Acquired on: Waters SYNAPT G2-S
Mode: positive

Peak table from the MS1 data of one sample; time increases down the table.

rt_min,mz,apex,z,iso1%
3.70,154.981,2.2e2,-,-
3.70,137.962,1.9e2,-,-
3.70,141.935,1.5e2,-,-
3.70,197.125,1.4e2,-,-
3.70,191.142,1.3e2,-,-
3.70,140.967,1.1e2,-,-
3.70,114.947,6.6e1,-,-
3.71,101.963,1.6e2,-,-
3.71,210.930,1.2e2,-,-
3.71,179.990,9.4e1,-,-
3.73,230.889,3.5e2,-,-
3.73,170.977,3.5e2,-,-
3.73,100.932,2.8e2,-,-
3.73,182.961,2.4e2,-,-
3.73,192.948,2.3e2,-,-
3.73,223.905,1.5e2,-,-
3.73,98.984,1.4e2,-,-
3.73,262.859,1.1e2,-,-
3.73,86.017,1.1e2,-,-
3.73,295.835,9.7e1,-,-
3.73,173.930,9.3e1,-,-
3.74,190.932,1.5e2,-,-
3.74,260.934,1.0e2,-,-
3.74,98.973,9.8e1,-,-
3.75,114.966,3.0e2,-,-
3.75,102.013,2.6e2,-,-
3.75,166.959,2.4e2,-,-
3.75,301.071,1.9e2,-,-
3.75,183.114,1.6e2,-,-
3.75,131.082,7.3e1,-,-
3.76,114.964,3.0e2,-,-
3.76,141.984,2.8e2,-,-
3.76,246.863,2.3e2,-,-
3.76,161.011,2.2e2,-,-
3.76,172.975,1.8e2,-,-
3.76,429.236,1.2e2,-,-
3.76,70.942,8.6e1,-,-
3.79,170.094,1.4e2,-,-
3.79,158.962,1.3e2,-,-
3.79,160.964,9.6e1,-,-
3.79,56.942,9.2e1,-,-
3.80,184.992,1.9e2,-,-
3.80,118.086,1.8e2,-,-
3.80,86.953,1.8e2,-,-
3.80,281.097,1.2e2,-,-
3.81,176.983,2.5e2,-,-
3.81,184.885,2.0e2,-,-
3.81,139.964,1.8e2,-,-
3.81,207.983,1.3e2,-,-
3.81,179.926,7.5e1,-,-
3.83,112.956,1.2e2,-,-
3.83,158.003,9.7e1,-,-
3.83,133.927,9.0e1,-,-
3.84,171.150,2.4e2,-,-
3.84,218.928,2.0e2,-,-
3.84,217.858,1.5e2,-,-
3.84,131.082,7.3e1,-,-
3.84,163.037,7.0e1,-,-
3.86,109.970,1.5e2,-,-
3.86,193.907,1.4e2,-,-
3.87,162.938,1.6e2,-,-
3.87,103.955,1.3e2,-,-
3.87,279.861,2.0e2,-,-
3.87,88.982,1.6e2,-,-
3.87,140.967,1.4e2,-,-
3.87,247.891,1.2e2,-,-
3.87,255.878,1.1e2,-,-
3.87,89.940,8.1e1,-,-
3.88,268.911,3.4e2,-,-
3.88,111.968,3.0e2,-,-
3.88,138.988,1.7e2,-,-
3.88,145.035,9.9e1,-,-
3.88,246.861,3.6e2,-,-
3.88,151.921,2.7e2,-,-
3.88,189.936,2.0e2,-,-
3.88,177.948,2.0e2,-,-
3.88,219.932,1.3e2,-,-
3.89,194.117,4.7e2,-,-
3.89,127.979,4.0e2,-,-
3.89,181.932,3.6e2,-,-
3.89,258.886,1.9e2,-,-
3.89,143.959,1.5e2,-,-
3.89,157.084,1.4e2,-,-
3.89,136.921,8.7e1,-,-
3.91,429.236,1.3e2,-,-
3.91,201.864,1.2e2,-,-
3.91,114.984,1.1e2,-,-
3.91,175.921,1.1e2,-,-
3.91,192.940,2.9e2,-,-
3.91,156.043,2.8e2,-,-
3.91,152.978,1.5e2,-,-
3.91,127.955,1.1e2,-,-
3.91,140.996,7.5e1,-,-
3.92,183.111,3.2e2,-,-
3.92,181.108,8.9e1,-,-
3.93,172.976,2.2e2,-,-
3.93,236.939,1.5e2,-,-
3.93,156.888,1.1e2,-,-
3.93,125.987,2.0e2,-,-
3.93,122.059,6.5e1,-,-
3.94,192.948,2.8e2,-,-
3.94,130.967,1.7e2,-,-
3.94,187.125,1.2e2,-,-
3.94,138.964,1.2e2,-,-
3.94,234.934,1.0e2,-,-
3.94,193.905,6.9e1,-,-
3.96,209.927,3.6e2,-,-
3.96,230.886,2.7e2,-,-
3.96,210.929,1.6e2,-,-
3.96,92.967,1.2e2,-,-
3.96,93.974,9.3e1,-,-
3.97,102.013,2.6e2,-,-
3.97,191.142,1.2e2,-,-
4.00,142.963,3.4e2,-,-
4.00,241.883,2.9e2,-,-
4.00,268.907,2.3e2,-,-
4.00,178.122,6.3e1,-,-
4.01,145.954,1.5e2,-,-
4.01,223.907,1.4e2,-,-
4.01,218.868,7.0e1,-,-
4.02,140.960,1.8e2,-,-
4.02,260.937,1.2e2,-,-
4.03,190.932,2.7e2,-,-
4.03,114.971,2.4e2,-,-
4.03,261.907,1.8e2,-,-
4.03,258.887,1.6e2,-,-
4.03,138.966,1.4e2,-,-
4.03,133.927,1.2e2,-,-
4.03,218.929,1.2e2,-,-
4.04,95.973,3.3e2,-,-
4.04,236.938,1.6e2,-,-
4.04,347.814,1.4e2,-,-
4.04,144.982,1.2e2,-,-
4.04,158.001,9.7e1,-,-
4.04,243.887,6.3e1,-,-
4.05,138.973,2.4e2,-,-
4.05,413.264,1.9e2,-,-
4.05,307.860,1.4e2,-,-
4.05,184.990,1.2e2,-,-
4.05,280.871,1.0e2,-,-
4.06,94.966,2.4e2,-,-
4.06,328.879,1.5e2,-,-
4.06,213.888,1.4e2,-,-
4.06,155.973,1.1e2,-,-
4.08,170.977,3.3e2,-,-
4.08,104.008,3.2e2,-,-
4.08,176.983,2.6e2,-,-
4.08,184.885,2.4e2,-,-
4.08,161.095,1.6e2,-,-
4.08,115.008,1.3e2,-,-
4.08,275.886,9.9e1,-,-
4.08,268.910,3.4e2,-,-
4.08,219.898,1.6e2,-,-
4.08,222.958,1.4e2,-,-
4.09,309.933,1.1e2,-,-
4.11,142.966,3.6e2,-,-
4.11,301.074,2.6e2,-,-
4.11,89.940,1.5e2,-,-
4.11,97.960,1.1e2,-,-
4.11,156.891,8.6e1,-,-
4.11,141.935,2.2e2,-,-
4.11,179.917,1.7e2,-,-
4.11,218.866,1.6e2,-,-
4.11,166.958,1.5e2,-,-
4.11,429.236,1.2e2,-,-
4.11,117.934,9.5e1,-,-
4.12,136.921,1.8e2,-,-
4.12,86.953,1.2e2,-,-
4.12,101.964,2.4e2,-,-
4.12,279.863,1.8e2,-,-
4.12,130.064,1.2e2,-,-
4.14,191.940,4.4e2,-,-
4.14,114.967,3.0e2,-,-
4.14,199.179,1.8e2,-,-
4.14,182.188,8.0e1,-,-
4.14,112.052,7.4e1,-,-
4.14,189.937,2.0e2,-,-
4.14,145.035,9.0e1,-,-
4.15,111.970,3.0e2,-,-
4.15,262.857,7.7e1,-,-
4.15,142.964,2.5e2,-,-
4.15,223.905,2.3e2,-,-
4.15,392.813,1.3e2,-,-
4.15,113.939,9.8e1,-,-
4.16,230.889,4.0e2,-,-
4.16,139.963,2.6e2,-,-
4.16,153.911,1.2e2,-,-
4.16,175.920,1.1e2,-,-
4.16,185.892,1.0e2,-,-
4.17,141.002,2.6e2,-,-
4.17,100.932,2.1e2,-,-
4.17,170.980,2.0e2,-,-
4.17,130.008,1.3e2,-,-
4.17,109.969,1.2e2,-,-
4.17,93.974,1.0e2,-,-
4.17,202.894,9.6e1,-,-
4.17,102.013,2.9e2,-,-
4.17,126.987,1.6e2,-,-
4.17,194.951,1.4e2,-,-
4.17,193.905,1.0e2,-,-
4.17,247.892,9.7e1,-,-
4.18,241.882,3.2e2,-,-
4.18,171.147,1.9e2,-,-
4.18,158.960,1.4e2,-,-
4.18,152.056,1.3e2,-,-
4.18,97.990,8.1e1,-,-
4.18,102.954,6.7e1,-,-
4.18,136.930,3.4e2,-,-
4.18,126.970,2.8e2,-,-
4.18,258.884,2.5e2,-,-
4.18,136.062,2.2e2,-,-
4.18,90.977,1.6e2,-,-
4.18,92.966,1.2e2,-,-
4.21,150.914,1.3e2,-,-
4.23,116.975,2.5e2,-,-
4.23,347.816,1.2e2,-,-
4.24,183.112,2.3e2,-,-
4.24,161.011,2.2e2,-,-
4.24,218.927,1.7e2,-,-
4.24,142.967,1.6e2,-,-
4.24,222.957,1.2e2,-,-
4.24,98.972,2.0e2,-,-
4.24,183.109,1.3e2,-,-
4.24,114.983,9.9e1,-,-
4.24,112.051,9.5e1,-,-
4.24,133.925,8.6e1,-,-
4.25,114.964,2.4e2,-,-
4.25,413.263,2.4e2,-,-
4.25,144.981,1.6e2,-,-
4.25,223.908,1.4e2,-,-
4.26,191.941,3.2e2,-,-
4.26,89.940,1.2e2,-,-
4.26,167.918,8.4e1,-,-
4.27,126.972,4.0e2,-,-
4.27,131.950,1.8e2,-,-
4.27,195.120,1.7e2,-,-
4.27,161.095,1.4e2,-,-
4.27,140.962,2.3e2,-,-
4.27,236.936,1.8e2,-,-
4.27,197.129,1.7e2,-,-
4.27,307.857,1.5e2,-,-
4.27,101.940,9.3e1,-,-
4.28,217.101,3.0e2,-,-
4.28,184.883,2.2e2,-,-
4.28,136.920,1.7e2,-,-
4.28,140.995,1.3e2,-,-
4.28,96.971,9.5e1,-,-
4.29,112.955,1.9e2,-,-
4.29,428.035,1.7e2,-,-
4.29,217.107,2.6e2,-,-
4.29,258.883,1.6e2,-,-
4.29,184.993,1.5e2,-,-
4.29,269.914,1.2e2,-,-
4.29,138.986,1.0e2,-,-
4.29,208.944,1.0e2,-,-
4.29,106.992,6.1e1,-,-
4.29,170.098,1.8e2,-,-
4.29,262.858,1.5e2,-,-
4.29,197.126,1.2e2,-,-
4.29,173.871,8.7e1,-,-
4.29,179.064,7.0e1,-,-
4.30,223.904,1.8e2,-,-
4.30,200.145,1.0e2,-,-
4.30,194.934,9.8e1,-,-
4.30,175.919,9.4e1,-,-
4.30,191.939,3.8e2,-,-
4.30,181.933,3.5e2,-,-
4.30,258.885,2.8e2,-,-
4.30,207.984,1.5e2,-,-
4.30,429.235,1.3e2,-,-
4.30,392.813,1.0e2,-,-
4.30,319.954,8.0e1,-,-
4.31,229.139,2.4e2,-,-
4.31,140.967,1.7e2,-,-
4.31,213.890,1.4e2,-,-
4.31,177.947,8.3e1,-,-
4.32,98.984,2.0e2,-,-
4.32,219.935,1.7e2,-,-
4.32,152.056,1.3e2,-,-
4.33,268.910,3.2e2,-,-
4.33,140.068,1.8e2,-,-
4.33,131.929,1.8e2,-,-
4.33,143.958,1.5e2,-,-
4.34,247.894,1.5e2,-,-
4.34,161.096,1.1e2,-,-
4.34,117.934,9.8e1,-,-
4.34,140.991,8.8e1,-,-
4.34,279.861,1.7e2,-,-
4.34,138.972,1.6e2,-,-
4.34,185.893,7.3e1,-,-
4.35,136.931,4.3e2,-,-
4.35,127.978,3.3e2,-,-
4.35,214.913,2.2e2,-,-
4.35,127.956,1.4e2,-,-
4.35,197.128,1.1e2,-,-
4.35,132.002,1.1e2,-,-
4.36,246.861,2.6e2,-,-
4.36,114.972,2.1e2,-,-
4.36,233.097,1.1e2,-,-
4.37,100.957,3.9e2,-,-
4.37,428.032,2.0e2,-,-
4.37,176.983,1.2e2,-,-
4.37,191.142,1.2e2,-,-
4.37,193.919,9.3e1,-,-
4.37,94.966,3.9e2,-,-
4.37,141.002,2.5e2,-,-
4.37,100.932,2.2e2,-,-
4.37,213.887,1.8e2,-,-
4.37,347.815,1.4e2,-,-
4.39,137.964,2.8e2,-,-
4.39,130.064,1.2e2,-,-
4.39,93.974,8.4e1,-,-
4.39,70.942,6.8e1,-,-
4.43,126.971,3.9e2,-,-
4.43,98.971,2.5e2,-,-
4.43,158.960,1.6e2,-,-
4.43,161.094,1.5e2,-,-
4.43,193.904,9.0e1,-,-
4.44,130.966,3.3e2,-,-
4.44,151.922,3.2e2,-,-
4.44,190.932,3.2e2,-,-
4.44,95.973,3.0e2,-,-
4.45,219.054,2.0e2,-,-
4.45,112.970,1.6e2,-,-
4.45,163.039,1.2e2,-,-
4.45,139.962,1.2e2,-,-
4.45,200.145,8.9e1,-,-
4.46,124.955,2.5e2,-,-
4.46,218.926,1.5e2,-,-
4.46,170.095,1.3e2,-,-
4.46,223.906,1.1e2,-,-
4.46,135.044,8.2e1,-,-
4.46,195.913,4.6e2,-,-
4.46,301.073,2.5e2,-,-
4.46,161.011,2.4e2,-,-
4.46,86.018,1.6e2,-,-
4.46,140.968,1.2e2,-,-
4.46,140.996,1.2e2,-,-
4.46,275.886,1.0e2,-,-
4.46,98.985,9.8e1,-,-
4.47,149.023,3.1e2,-,-
4.47,126.987,2.3e2,-,-
4.47,138.963,2.2e2,-,-
4.47,112.051,1.4e2,-,-
4.47,125.985,2.4e2,-,-
4.47,143.959,2.1e2,-,-
4.47,156.043,2.1e2,-,-
4.48,166.958,2.3e2,-,-
4.48,309.936,2.0e2,-,-
4.48,104.008,3.5e2,-,-
4.48,192.948,3.3e2,-,-
4.48,99.969,2.2e2,-,-
4.48,157.085,2.1e2,-,-
4.48,172.976,1.7e2,-,-
4.48,233.100,1.5e2,-,-
4.48,282.903,1.2e2,-,-
4.48,138.973,1.1e2,-,-
4.48,192.941,3.1e2,-,-
4.48,183.112,2.0e2,-,-
4.48,184.882,2.0e2,-,-
4.48,218.867,1.8e2,-,-
4.48,392.811,1.6e2,-,-
4.48,262.855,1.3e2,-,-
4.48,153.911,1.3e2,-,-
4.49,171.149,2.6e2,-,-
4.49,127.955,8.8e1,-,-
4.50,184.885,2.8e2,-,-
4.50,127.979,2.6e2,-,-
4.50,176.983,2.0e2,-,-
4.50,222.958,1.7e2,-,-
4.50,142.959,1.3e2,-,-
4.50,154.982,7.8e1,-,-
4.50,157.083,3.5e2,-,-
4.50,170.977,2.8e2,-,-
4.50,247.890,1.3e2,-,-
4.50,176.986,1.1e2,-,-
4.51,182.961,2.8e2,-,-
4.51,130.062,8.7e1,-,-
4.51,101.964,2.0e2,-,-
4.51,152.058,1.2e2,-,-
4.51,186.899,1.0e2,-,-
4.51,144.982,9.6e1,-,-
4.51,93.975,7.0e1,-,-
4.52,202.895,1.2e2,-,-
4.52,197.130,1.1e2,-,-
4.52,125.107,1.1e2,-,-
4.52,241.883,2.9e2,-,-
4.52,201.886,2.6e2,-,-
4.52,144.081,1.7e2,-,-
4.52,223.905,1.5e2,-,-
4.53,192.945,3.5e2,-,-
4.53,262.860,1.6e2,-,-
4.53,218.109,9.5e1,-,-
4.53,89.940,2.4e2,-,-
4.53,413.265,1.7e2,-,-
4.54,191.938,2.6e2,-,-
4.54,114.968,2.3e2,-,-
4.54,161.096,2.0e2,-,-
4.54,111.092,1.1e2,-,-
4.54,133.927,1.0e2,-,-
